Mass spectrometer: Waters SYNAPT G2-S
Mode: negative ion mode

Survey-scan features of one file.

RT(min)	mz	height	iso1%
9.57	738.252	2.3e3	-
9.57	689.342	2.0e3	-
9.57	617.355	4.3e2	-
9.58	606.190	4.4e3	-
9.58	529.303	1.2e3	-
9.58	728.236	1.1e3	-
9.58	412.251	7.6e2	-
9.58	600.579	6.0e2	-
9.58	685.317	5.6e2	-
9.58	134.895	4.7e2	-
9.60	544.264	4.5e3	-
9.60	214.048	9.9e2	-
9.60	600.457	7.8e2	-
9.60	600.598	5.8e2	-
9.62	1167.528	4.6e3	73
9.62	800.447	4.2e3	38
9.62	878.496	4.0e3	-
9.62	680.315	3.2e3	-
9.62	1135.592	1.1e3	-
9.62	315.047	1.1e3	-
9.62	304.203	4.9e2	-
9.63	995.605	3.0e3	-
9.63	776.380	1.9e3	29
9.63	259.243	1.3e3	-
9.63	600.530	8.3e2	-
9.65	283.264	2.4e3	-
9.65	600.388	1.2e3	40
9.65	242.080	9.5e2	-
9.65	600.480	9.1e2	-
9.65	600.517	9.0e2	-
9.65	600.633	8.5e2	-
9.65	241.011	8.2e2	-
9.65	600.256	7.6e2	99
9.65	491.264	7.2e2	-
9.65	600.498	6.9e2	-
9.65	459.230	6.6e2	-
9.65	600.611	6.1e2	-
9.67	830.496	3.4e3	50
9.67	578.301	2.1e3	-
9.67	854.496	1.9e3	-
9.67	555.306	1.4e3	-
9.67	600.566	1.0e3	-
9.67	736.181	7.6e2	-
9.67	419.255	7.1e2	-
9.67	600.671	6.5e2	-
9.67	580.292	6.1e2	-
9.67	622.333	4.8e2	-
9.69	1142.648	3.5e3	51
9.69	1143.529	3.0e3	63
9.69	664.344	2.8e3	41
9.69	323.189	1.4e3	-
9.69	626.332	1.2e3	-
9.69	455.315	6.7e2	-
9.69	600.544	6.6e2	-
9.69	600.652	5.9e2	-
9.70	606.191	3.4e3	-
9.70	409.234	2.1e3	-
9.70	714.253	1.6e3	-
9.70	1199.640	1.4e3	-
9.70	584.233	1.4e3	-
9.70	669.312	1.0e3	-
9.70	697.250	9.3e2	-
9.70	596.191	7.2e2	-
9.70	600.463	6.3e2	-
9.70	551.259	5.3e2	-
9.70	600.682	5.2e2	-
9.70	335.188	4.4e2	-
9.73	1092.610	3.9e3	-
9.73	739.234	2.6e3	-
9.73	599.247	1.1e3	-
9.73	429.300	1.1e3	-
9.73	600.441	7.6e2	-
9.73	685.353	5.5e2	-
9.75	800.448	3.8e3	-
9.75	640.195	3.7e3	-
9.75	583.195	2.3e3	-
9.75	269.212	1.7e3	-
9.75	609.212	9.5e2	-
9.75	1124.592	8.8e2	-
9.75	196.038	6.1e2	-
9.77	194.906	2.1e3	-
9.77	479.286	1.1e3	-
9.77	321.227	7.3e2	-
9.77	702.252	4.0e2	-
9.78	995.606	4.5e3	-
9.78	329.248	3.5e3	-
9.78	594.279	2.5e3	50
9.78	669.321	1.5e3	-
9.78	608.298	1.2e3	38
9.78	728.244	1.1e3	-
9.78	362.161	4.8e2	-
9.80	656.316	2.2e3	-
9.80	578.301	2.2e3	-
9.80	434.236	2.2e3	38
9.80	112.986	1.4e3	-
9.80	964.556	1.1e3	-
9.80	580.296	6.5e2	-
9.80	615.312	6.2e2	-
9.80	458.237	6.0e2	-
9.80	363.181	4.0e2	-
9.82	494.287	4.0e3	30
9.82	554.298	3.6e3	32
9.82	813.534	2.8e3	-
9.82	940.555	2.8e3	-
9.82	812.507	2.7e3	31
9.82	634.263	2.3e3	-
9.82	814.551	2.1e3	-
9.82	505.258	2.0e3	-
9.82	704.246	1.9e3	-
9.82	830.497	1.7e3	-
9.82	838.559	1.5e3	-
9.82	839.556	1.3e3	-
9.82	480.273	1.3e3	-
9.82	736.183	1.2e3	-
9.82	570.378	1.2e3	-
9.82	559.302	1.2e3	40
9.82	810.528	1.2e3	-
9.82	1133.668	1.1e3	-
9.82	608.354	1.1e3	-
9.82	540.287	7.5e2	-
9.82	455.186	5.8e2	-
9.82	501.101	5.8e2	-
9.82	365.197	5.5e2	-
9.82	490.281	5.3e2	-
9.82	224.070	4.9e2	-
9.83	338.194	4.5e3	29
9.83	584.318	3.9e3	-
9.83	233.155	3.9e3	-
9.83	625.334	1.8e3	-
9.83	370.132	1.7e3	-
9.83	88.041	1.6e3	-
9.83	226.217	1.4e3	-
9.83	802.397	1.1e3	51
9.83	634.332	1.1e3	-
9.83	846.525	1.0e3	-
9.83	682.328	8.9e2	-
9.83	341.189	6.8e2	-
9.83	892.515	6.7e2	-
9.83	714.427	6.4e2	-
9.83	439.272	4.8e2	-
9.85	713.349	3.2e3	-
9.85	664.344	3.1e3	27
9.85	367.214	1.7e3	-
9.85	623.319	1.2e3	-
9.85	417.100	1.1e3	-
9.85	686.352	9.5e2	-
9.85	607.419	8.8e2	-
9.85	361.164	7.7e2	-
9.85	288.619	7.3e2	-
9.85	515.287	6.3e2	-
9.85	697.224	4.7e2	-
9.85	579.293	4.4e2	-
9.85	433.097	4.3e2	-
9.87	739.235	3.4e3	36
9.87	489.212	1.4e3	26
9.87	256.846	7.8e2	-
9.87	735.292	7.2e2	-
9.87	561.143	7.0e2	-
9.87	277.217	6.1e2	-
9.87	584.231	4.8e2	-
9.87	377.196	4.7e2	-
9.89	194.906	2.4e3	-
9.89	216.854	1.9e3	-
9.89	712.259	9.5e2	-
9.89	614.267	8.4e2	-
9.89	411.240	8.2e2	-
9.89	506.202	5.7e2	-
9.89	682.255	5.7e2	-
9.89	577.275	5.3e2	-
9.89	721.399	4.8e2	-
9.89	351.221	4.5e2	-
9.89	176.895	4.5e2	-
9.89	337.185	4.4e2	-
9.89	387.218	4.2e2	-
9.91	602.217	4.2e3	-
9.91	754.245	3.9e3	43
9.91	626.218	3.8e3	-
9.91	594.280	2.7e3	-
9.91	570.279	2.6e3	-
9.91	592.284	2.4e3	-
9.91	528.269	1.2e3	-
9.91	481.300	7.6e2	-
9.91	914.503	7.0e2	-
9.91	785.406	6.2e2	-
9.91	672.288	5.6e2	-
9.91	574.268	4.7e2	-
9.93	715.360	7.2e2	-
9.93	433.235	7.2e2	-
9.93	343.227	7.0e2	-
9.93	735.413	5.8e2	-
9.93	199.851	5.8e2	-
9.93	160.936	4.2e2	-
9.93	765.379	4.2e2	-
9.93	624.225	4.2e2	-
9.95	592.195	4.2e3	-
9.95	522.282	2.9e3	29
9.95	1021.620	1.1e3	85
9.95	492.345	6.9e2	-
9.95	267.232	6.1e2	-
9.95	505.271	5.1e2	-
9.97	837.546	2.5e3	-
9.97	658.332	2.2e3	-
9.97	624.260	1.5e3	-
9.97	822.529	1.5e3	-
9.97	683.338	1.4e3	37
9.97	999.626	1.4e3	-
9.97	537.255	1.3e3	-
9.97	871.534	7.9e2	-
9.97	634.333	7.8e2	-
9.97	294.214	6.9e2	-
9.97	251.131	5.3e2	-
9.97	457.238	4.6e2	-
9.97	620.317	4.4e2	-
9.98	947.605	2.8e3	-
9.98	664.456	5.7e2	-
9.98	455.268	5.6e2	-
9.98	395.246	4.7e2	-
10.00	772.512	3.5e3	-
10.00	595.287	1.6e3	-
10.00	613.298	1.2e3	-
10.00	295.227	1.2e3	-
10.00	112.986	1.0e3	-
10.00	695.340	8.8e2	-
10.00	567.291	8.3e2	-
10.00	535.303	8.0e2	-
10.00	676.302	7.4e2	-
10.00	324.200	6.7e2	-
10.00	537.279	6.6e2	-
10.00	456.238	4.1e2	-
10.00	322.213	4.0e2	-
10.02	1035.659	4.6e3	-
10.02	820.514	4.3e3	49
10.02	680.248	2.2e3	-
10.02	520.304	1.9e3	29
10.02	610.265	1.7e3	-
10.02	690.360	1.5e3	-
10.02	532.300	1.4e3	-
10.02	712.184	1.3e3	-
10.02	555.291	1.2e3	-
10.02	814.559	9.3e2	-
10.02	506.288	9.1e2	-
10.02	548.294	8.4e2	-
10.02	328.184	5.2e2	-
10.02	682.250	4.3e2	-
10.03	684.244	2.6e3	-
10.03	497.291	5.0e2	-
10.03	724.234	4.9e2	-
10.03	349.157	4.7e2	-
10.03	387.216	4.3e2	-
10.05	359.187	4.1e3	20
10.05	602.217	3.3e3	32
10.05	331.231	2.8e3	-
10.05	610.334	2.6e3	-
10.05	714.346	2.2e3	-
10.05	722.459	1.8e3	49
10.05	294.200	1.5e3	-
10.05	393.171	1.5e3	-
10.05	479.278	6.9e2	-
10.05	580.289	6.7e2	44
10.05	578.343	5.8e2	-
10.05	913.506	5.7e2	-
10.05	614.301	5.0e2	-
10.05	639.372	4.9e2	-
10.05	176.896	4.3e2	-
10.05	765.341	4.2e2	-
10.05	716.447	4.0e2	-
10.07	293.208	3.2e3	-
10.07	194.906	2.5e3	-
10.07	271.227	2.4e3	-
10.07	431.117	2.1e3	-
10.07	715.366	1.9e3	36
10.07	391.125	1.9e3	41
10.07	376.177	1.3e3	-
10.07	415.316	1.1e3	-
10.07	281.622	7.4e2	-
10.07	425.108	7.0e2	-
10.07	465.101	6.9e2	-
10.07	604.324	6.8e2	-
10.07	582.306	6.6e2	-
10.07	662.438	4.9e2	-
10.07	709.353	4.7e2	53
10.07	638.368	4.5e2	-
10.07	624.352	4.0e2	-
10.10	297.243	3.5e3	-
10.10	313.238	2.3e3	-
10.10	618.301	2.1e3	-
10.10	605.387	1.7e3	31
10.10	550.313	1.6e3	-
10.10	349.241	9.6e2	-
10.10	611.322	6.4e2	-
10.10	583.291	6.2e2	-
10.10	335.225	5.5e2	-
10.10	738.276	5.0e2	-
10.10	728.364	4.7e2	-
10.10	794.388	4.0e2	-
10.11	662.275	3.8e3	40
10.11	836.545	2.8e3	44
10.11	588.251	2.0e3	-
10.11	598.334	1.8e3	-
10.11	537.256	1.6e3	-
10.11	602.331	6.3e2	-
10.11	624.224	5.6e2	-
10.13	196.038	1.7e3	-
10.13	453.250	1.3e3	-
10.13	450.262	1.0e3	-
10.13	752.450	8.1e2	-
10.13	607.368	7.6e2	-
10.15	214.049	1.1e3	-
10.17	462.203	5.7e2	-
10.17	564.290	5.7e2	-
10.18	772.514	2.1e3	41
10.18	610.264	2.0e3	42
10.18	832.528	8.7e2	-
10.18	391.224	8.1e2	-
10.18	565.276	4.1e2	-
10.20	435.251	4.1e3	21
10.20	557.318	3.6e3	36
10.20	584.355	3.0e3	-
10.20	532.298	2.5e3	-
10.20	475.261	2.2e3	-
10.20	224.069	2.1e3	-
10.20	541.367	1.7e3	-
10.20	1107.586	1.3e3	50
10.20	802.526	6.3e2	-
10.20	606.338	6.1e2	-
10.20	636.347	5.7e2	-
10.20	410.239	4.9e2	-
10.20	596.319	4.7e2	-
10.20	640.253	4.6e2	-
10.20	632.355	4.5e2	-
10.22	550.313	2.5e3	42
10.22	426.267	1.0e3	-
10.22	242.080	8.4e2	-
10.22	814.519	6.9e2	-
10.22	858.547	5.5e2	-
10.22	434.217	4.8e2	-
10.22	615.342	4.6e2	-
10.22	377.196	4.6e2	-
10.22	834.531	4.6e2	-
10.23	466.292	4.4e3	-
10.23	608.317	3.9e3	34
10.23	588.329	1.2e3	29
10.23	331.264	1.1e3	-
10.23	1103.644	6.9e2	-
10.23	704.380	6.9e2	63
10.23	648.351	5.1e2	-
10.23	646.370	5.0e2	-
10.25	503.263	3.1e3	-
10.25	552.294	2.9e3	-
10.25	634.331	2.6e3	-
10.25	754.376	9.9e2	-
10.25	680.247	9.3e2	-
10.25	712.182	6.9e2	-
10.25	457.244	5.7e2	-
10.25	564.328	5.6e2	-
10.25	799.531	5.5e2	-
10.25	507.287	5.2e2	-
10.25	349.204	4.6e2	-
10.25	568.321	4.5e2	-
10.28	381.231	4.7e3	22
10.28	502.293	3.3e3	-
10.28	359.187	2.8e3	22
10.28	493.262	2.4e3	43
10.28	464.280	1.8e3	-
10.28	391.125	1.3e3	-
10.28	431.117	1.2e3	-
10.28	497.288	1.1e3	-
10.28	725.383	1.0e3	-
10.28	624.223	1.0e3	-
10.28	605.389	7.4e2	53
10.28	788.470	6.1e2	-
10.28	513.275	6.1e2	98
10.28	393.172	5.2e2	-
10.28	279.181	4.9e2	-
10.30	280.622	3.0e3	-
10.30	566.310	2.3e3	-
10.30	194.906	2.1e3	-
10.30	297.243	1.7e3	-
10.30	748.476	1.4e3	-
10.30	548.293	1.4e3	-
10.30	216.854	1.0e3	-
10.30	580.325	7.5e2	-
10.30	619.421	7.2e2	-
10.30	755.393	5.5e2	-
10.30	650.367	4.8e2	-
10.31	874.644	3.5e3	52
10.31	437.266	3.4e3	24
10.31	594.339	3.1e3	-
10.31	496.303	1.5e3	-
10.31	563.269	1.4e3	-
10.31	666.362	1.2e3	-
10.31	515.288	1.1e3	-
10.31	508.303	9.3e2	-
10.31	693.504	9.2e2	-
10.33	573.207	3.1e3	-
10.33	770.498	2.2e3	48
10.33	536.252	1.4e3	-
10.33	476.286	1.3e3	-
10.33	948.581	1.3e3	-
10.33	134.895	1.3e3	-
